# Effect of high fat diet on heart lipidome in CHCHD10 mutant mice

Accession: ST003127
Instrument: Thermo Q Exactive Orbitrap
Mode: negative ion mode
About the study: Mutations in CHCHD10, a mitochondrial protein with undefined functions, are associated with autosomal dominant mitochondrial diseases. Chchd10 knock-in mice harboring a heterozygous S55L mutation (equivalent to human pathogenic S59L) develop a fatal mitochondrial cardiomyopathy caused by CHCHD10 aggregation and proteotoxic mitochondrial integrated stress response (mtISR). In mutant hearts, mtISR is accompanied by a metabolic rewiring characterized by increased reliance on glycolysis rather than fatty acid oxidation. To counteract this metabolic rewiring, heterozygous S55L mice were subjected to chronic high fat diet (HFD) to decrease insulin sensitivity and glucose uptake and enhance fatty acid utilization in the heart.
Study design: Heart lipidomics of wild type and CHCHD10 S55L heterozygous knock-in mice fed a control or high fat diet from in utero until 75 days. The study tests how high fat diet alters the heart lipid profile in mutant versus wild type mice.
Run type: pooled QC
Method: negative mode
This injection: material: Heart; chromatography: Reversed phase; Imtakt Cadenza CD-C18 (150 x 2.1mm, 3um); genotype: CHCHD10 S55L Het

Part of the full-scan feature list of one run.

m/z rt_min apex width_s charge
1265.9816 20.03 6.9e5 534 -
870.6199 20.03 3.8e5 9 -
805.5845 20.03 2.7e5 12 -
835.5313 20.03 1.5e5 25 -
317.0511 20.03 9.1e4 20 -
1564.1654 20.06 1.9e5 8 -
612.5133 20.06 1.8e5 6 -
861.5443 20.06 1.7e5 15 -
917.5807 20.06 1.2e5 6 1
294.1787 20.06 1.1e5 19 -
844.5469 20.09 9.5e5 8 1
639.5311 20.09 4.7e5 11 1
1558.1738 20.09 3.1e5 22 1
786.5258 20.09 3.0e5 8 1
1199.7940 20.09 2.6e5 8 1
1554.1261 20.09 2.3e5 6 -
790.5733 20.09 2.2e5 11 1
963.6438 20.09 2.1e5 8 -
715.5766 20.09 1.8e5 9 -
1544.1024 20.09 1.5e5 6 -
313.0780 20.09 1.2e5 6 -
840.5698 20.09 1.1e5 15 -
1520.1042 20.09 1.1e5 17 -
1506.1368 20.09 1.0e5 6 1
453.2873 20.09 8.4e4 12 -
1247.3085 20.11 4.6e5 8 1
1464.1008 20.11 4.3e5 8 1
918.6591 20.11 1.8e5 8 -
906.6251 20.11 1.6e5 18 -
686.5737 20.11 1.3e5 6 -
1503.1843 20.11 1.2e5 13 -
233.0661 20.11 9.4e4 14 -
239.0592 20.11 8.9e4 6 -
1532.1601 20.14 8.2e5 13 1
744.6107 20.14 7.4e5 11 1
874.5117 20.14 3.7e5 13 1
819.6495 20.14 2.4e5 8 -
802.5132 20.14 2.1e5 13 -
766.5720 20.14 2.1e5 14 1
842.5307 20.14 2.0e5 16 1
